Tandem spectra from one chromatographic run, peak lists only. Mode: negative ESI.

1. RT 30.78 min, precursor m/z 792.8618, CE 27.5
65.8971	207
91.9741	999
112.9868	619
188.1953	263
222.2097	229
248.9625	426
297.3299	252
314.2834	321

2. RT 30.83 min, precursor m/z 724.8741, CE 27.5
91.9722	968
91.9782	999
112.9873	877
163.8782	550
180.9755	603
248.9614	732
697.3499	599

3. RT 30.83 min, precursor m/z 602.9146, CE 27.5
54.8235	255
57.8362	330
58.4824	240
66.2697	268
66.7128	297
70.3250	296
91.9742	999
112.9872	611
177.3246	294
278.3573	378
534.1127	350

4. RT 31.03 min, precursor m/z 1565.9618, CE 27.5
113.2518	518
114.9415	491
139.6384	622
148.8518	561
163.1222	516
218.0105	607
529.2967	863
567.5358	887
613.9903	891
817.1062	958
912.3370	999

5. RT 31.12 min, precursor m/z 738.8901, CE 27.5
59.9901	270
91.9716	634
91.9778	999
112.9871	448
226.2819	438
226.7938	376
518.1782	342

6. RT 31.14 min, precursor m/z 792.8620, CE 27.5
82.9246	265
87.0472	266
91.9769	999
105.1261	304
112.9870	529
180.9734	364
248.9606	522

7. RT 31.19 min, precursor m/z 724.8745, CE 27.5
70.9763	359
91.9721	998
91.9780	999
112.9871	998
180.9753	416
248.9614	724
377.9834	458

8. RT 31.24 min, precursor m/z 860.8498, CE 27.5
91.9721	419
91.9780	769
112.9874	515
248.9616	999
411.2947	299
544.7125	406
757.1746	335

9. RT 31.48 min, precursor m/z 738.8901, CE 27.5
52.3077	230
55.3986	226
61.5697	222
86.8568	316
91.9767	999
98.1648	273
158.3044	309
184.5901	300
219.1476	276
251.3778	288

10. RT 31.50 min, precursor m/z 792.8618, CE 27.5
70.9666	222
80.0234	228
91.9769	999
112.9874	682
128.8269	235
189.9239	270
248.9619	701
520.9995	286
597.9875	262

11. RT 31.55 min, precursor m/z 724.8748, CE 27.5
51.9166	226
54.9676	270
91.9740	999
106.9221	347
112.9875	707
175.8843	277
248.9625	647
488.4390	340

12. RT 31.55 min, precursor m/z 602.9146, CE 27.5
91.9765	999
112.9873	736
121.0232	301
267.8520	322
283.7256	334
299.0894	289
345.0546	345
382.0358	390
478.4641	296
515.1351	359

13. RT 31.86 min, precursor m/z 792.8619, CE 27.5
91.9752	999
99.1023	243
111.0516	266
112.9871	605
143.8868	216
169.0280	234
248.9615	679
424.1703	255
570.0858	293
740.5989	255

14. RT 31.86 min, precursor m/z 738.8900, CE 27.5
52.0250	264
91.9734	999
103.8863	308
112.9871	316
553.7069	346
650.2230	425

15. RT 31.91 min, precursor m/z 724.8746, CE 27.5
53.0739	260
75.9083	275
91.9752	999
112.9871	780
141.0965	327
187.7994	351
248.9596	723
694.4746	367

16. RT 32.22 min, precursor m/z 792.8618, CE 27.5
91.9770	999
112.9872	890
180.9743	419
181.9019	319
184.9594	299
204.1681	266
248.9602	838
480.4457	273
539.4554	393
631.7670	293

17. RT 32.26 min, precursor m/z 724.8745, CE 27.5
52.0099	330
91.9733	999
112.9875	643
127.0111	350
155.9986	420
248.9608	554
276.7599	480
472.1886	478
476.4256	493
516.8722	442
556.9490	527

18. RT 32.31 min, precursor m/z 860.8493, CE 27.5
60.0425	258
91.9730	717
91.9788	598
248.9610	999
316.9468	548
536.8939	417
574.2424	385

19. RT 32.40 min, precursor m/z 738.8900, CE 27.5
74.1009	199
91.9754	999
112.9872	321
135.0833	235
430.9800	283
442.3225	245
670.0215	251

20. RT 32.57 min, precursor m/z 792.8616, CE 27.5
91.9739	999
109.1011	247
112.9872	589
122.0029	256
160.0233	282
208.2283	288
209.9397	291
248.9600	714
483.2101	314
524.3137	328
713.5671	314

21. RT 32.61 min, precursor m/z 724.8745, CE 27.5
53.0799	302
91.9763	999
112.9869	489
126.9036	397
225.1811	453
248.9599	480
249.0121	363
396.0069	397
529.6855	373
557.3806	372

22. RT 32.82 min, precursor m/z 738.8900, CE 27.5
77.9514	238
91.9764	999
115.9380	216
150.9229	243
287.7179	260
309.7673	236
353.4096	278

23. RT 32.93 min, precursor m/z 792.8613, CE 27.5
77.9022	240
89.0937	205
91.9766	999
112.9873	551
248.9611	508
285.7425	251
290.1459	253
649.1971	266
747.7075	258

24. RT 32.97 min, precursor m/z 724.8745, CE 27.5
53.0455	250
91.9743	890
112.9873	999
138.9810	320
185.9341	362
227.1939	365
235.8086	421
267.1463	379
515.1030	324

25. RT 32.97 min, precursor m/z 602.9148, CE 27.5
77.0162	299
91.9746	999
112.9870	422
199.8219	321
228.2488	321
239.2549	308

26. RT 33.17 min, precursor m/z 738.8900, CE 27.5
65.9048	222
86.8729	245
91.9739	999
91.9794	374
100.9522	214
112.9873	350
120.0518	218
146.0154	231
176.1680	230
179.0756	258
184.8981	252
288.6855	252
424.8923	270
490.4248	255

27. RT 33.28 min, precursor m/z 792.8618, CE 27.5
91.9749	999
94.9050	216
112.9871	479
224.1413	242
248.9603	465
470.0694	254

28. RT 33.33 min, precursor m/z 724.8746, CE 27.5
91.9730	999
91.9785	907
112.9872	591
158.8920	492
248.9594	901

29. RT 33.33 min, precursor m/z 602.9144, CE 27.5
75.0112	426
91.9737	905
91.9787	622
112.9874	999
124.1140	512
130.8410	454
149.8905	503
173.1793	503
215.0251	544
454.0919	514

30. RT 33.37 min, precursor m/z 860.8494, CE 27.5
70.1015	169
91.9744	999
112.9874	319
180.9752	216
197.9477	204
248.9621	690
316.9493	228
374.1932	230
383.3655	188
439.9681	185
849.0610	221
852.2281	237

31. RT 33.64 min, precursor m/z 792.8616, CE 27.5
64.9953	325
91.0565	323
91.9729	650
94.9744	320
102.9594	320
112.9873	725
195.0009	439
248.9617	999
295.1879	379
316.9482	350
350.9773	379
539.5002	452
547.5775	357

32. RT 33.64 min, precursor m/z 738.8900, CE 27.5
81.0947	208
91.9742	999
120.9223	236
318.9041	273
669.9984	291

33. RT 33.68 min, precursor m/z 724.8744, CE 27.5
91.9741	999
99.8727	352
112.9875	666
147.8452	376
176.0035	392
248.9603	646
284.1120	433
352.0546	464
485.5901	467

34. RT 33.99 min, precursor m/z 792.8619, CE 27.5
86.0695	223
91.9767	999
112.9875	517
137.0772	240
180.9736	371
248.9600	574
306.1015	256
397.6799	262

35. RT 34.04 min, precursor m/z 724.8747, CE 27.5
58.9786	400
85.8652	407
91.9723	999
91.9782	977
105.8622	402
112.9871	714
141.0363	443
146.9043	428
208.2169	432
248.9610	966
439.8433	456
540.3531	485
698.9521	477

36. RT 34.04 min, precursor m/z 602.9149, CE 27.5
50.7606	183
54.1503	202
64.2964	204
84.9587	213
91.7920	233
91.9735	999
112.9874	610
142.5419	307
411.6465	275

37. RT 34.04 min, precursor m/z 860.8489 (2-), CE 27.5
145.2517	100
176.8283	114
180.9741	180
202.9451	145
215.5198	134
248.9609	999
306.7536	152
316.9483	726
384.9363	190
594.0900	188
1337.9344	200

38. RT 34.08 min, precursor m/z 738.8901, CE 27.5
73.0379	243
91.9763	999
112.9874	458
117.9065	276
278.2562	281
350.9734	286
372.7893	341
386.1454	273
479.2726	325

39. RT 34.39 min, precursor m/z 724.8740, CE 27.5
54.0292	416
65.9927	428
91.9776	999
112.9873	976
180.9742	517
241.8535	617
248.9614	993
263.2307	599
433.4061	557

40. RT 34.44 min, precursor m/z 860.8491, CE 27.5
73.0560	241
91.9773	999
112.9873	466
141.9968	209
180.9740	263
197.1859	251
248.9611	774
316.9491	421
355.8519	243
431.3505	262
495.0319	305
622.3248	245

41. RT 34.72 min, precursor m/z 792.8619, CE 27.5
68.9528	294
88.8953	292
91.9775	999
112.9872	775
214.7689	352
243.1159	292
248.9614	724

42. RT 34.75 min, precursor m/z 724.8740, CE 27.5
66.0913	314
91.9737	999
107.8787	365
108.1351	356
112.9875	759
127.0698	307
144.8851	391
180.9746	415
248.9599	824
263.0278	354
321.3153	381
411.9932	373

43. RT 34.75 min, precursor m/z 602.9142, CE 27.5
91.9720	466
91.9769	940
105.9997	441
112.9873	999
174.0921	515
409.2236	437

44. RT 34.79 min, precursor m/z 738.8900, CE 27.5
91.9732	999
91.9781	574
120.0683	500
192.2137	495
346.8663	594
525.9158	489

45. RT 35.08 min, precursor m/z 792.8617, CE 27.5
91.9771	999
112.9872	465
143.9801	279
167.8254	280
248.9608	761
443.7640	292
788.6649	289

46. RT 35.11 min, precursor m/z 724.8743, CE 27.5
91.9765	999
112.9874	500
180.9742	483
248.9620	388
401.1688	410
512.0661	417
538.6824	367
594.0289	430

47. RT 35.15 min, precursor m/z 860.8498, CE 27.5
61.9514	227
67.9216	236
91.9754	961
112.9872	707
158.0560	304
184.0267	261
248.9608	999
267.9985	324
303.0131	244
334.9696	276

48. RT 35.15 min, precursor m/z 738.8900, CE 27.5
58.0833	200
87.9772	245
91.9735	999
91.9793	473
245.2425	303
351.3300	314
429.7778	277
560.7525	305
707.3311	316

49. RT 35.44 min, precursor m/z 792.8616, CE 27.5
79.0591	445
91.9737	973
112.9875	780
126.1509	434
180.9747	416
248.9617	999
601.4225	571

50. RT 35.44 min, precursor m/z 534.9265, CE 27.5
69.6939	368
91.9762	999
112.9869	624
126.2994	381
143.2033	338
146.6714	285
323.1105	403
389.5106	335

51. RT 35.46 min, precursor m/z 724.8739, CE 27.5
51.0267	283
91.9736	994
91.9792	376
112.9874	999
134.1756	360
248.9617	565
298.9948	397

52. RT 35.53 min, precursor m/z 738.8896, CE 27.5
64.9377	260
69.0903	275
90.0171	280
91.9735	999
287.8578	288
307.8492	364
307.8886	276
353.2363	333

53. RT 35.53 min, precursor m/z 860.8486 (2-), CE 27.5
124.8602	112
140.9024	125
141.7312	133
144.5158	116
146.0929	149
163.3698	120
175.9090	139
180.9744	285
185.5626	143
189.2298	151
248.9605	999
281.6388	182
316.9470	493
384.9365	213
509.6992	222
566.7939	244

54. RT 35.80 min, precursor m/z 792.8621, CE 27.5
59.0316	266
70.0683	250
91.9718	328
91.9771	999
112.9870	630
203.9963	281
207.9405	270
211.2585	291
248.9603	561
752.5188	277

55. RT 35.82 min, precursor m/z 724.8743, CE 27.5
55.9752	286
91.9738	999
99.9690	390
112.9873	758
235.2103	310
302.0635	320

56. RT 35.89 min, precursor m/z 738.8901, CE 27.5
91.9776	999
110.8759	279
112.9873	342
149.8945	254
154.9533	272
284.2188	279
441.8730	293
474.1841	292
601.3185	301
617.6147	360
637.2949	324
717.6523	293

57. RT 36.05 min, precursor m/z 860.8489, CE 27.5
91.9751	999
93.0846	193
107.0286	195
112.9869	497
248.9604	448
316.9482	396
371.3065	217
476.7875	230
527.2554	207

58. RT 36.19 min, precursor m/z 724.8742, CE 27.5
91.9742	999
112.9875	456
180.9735	614
218.2428	338
248.9605	545
619.7095	468
696.9549	381

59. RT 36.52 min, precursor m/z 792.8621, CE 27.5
58.0241	205
75.8941	221
83.0964	261
85.8711	233
91.9766	999
112.9872	477
248.9606	735

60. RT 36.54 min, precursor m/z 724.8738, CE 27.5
58.9583	354
85.9617	396
91.9728	992
91.9777	733
112.9881	999
295.3596	616
417.3339	514

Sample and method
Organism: Mus musculus
MS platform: Thermo Q Exactive Orbitrap
Run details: material: blood plasma; treatment: vehicle; medium: control diet; chromatography: Reversed phase; Thermo Acclaim C30 (150 x 2.1mm,3um)
Data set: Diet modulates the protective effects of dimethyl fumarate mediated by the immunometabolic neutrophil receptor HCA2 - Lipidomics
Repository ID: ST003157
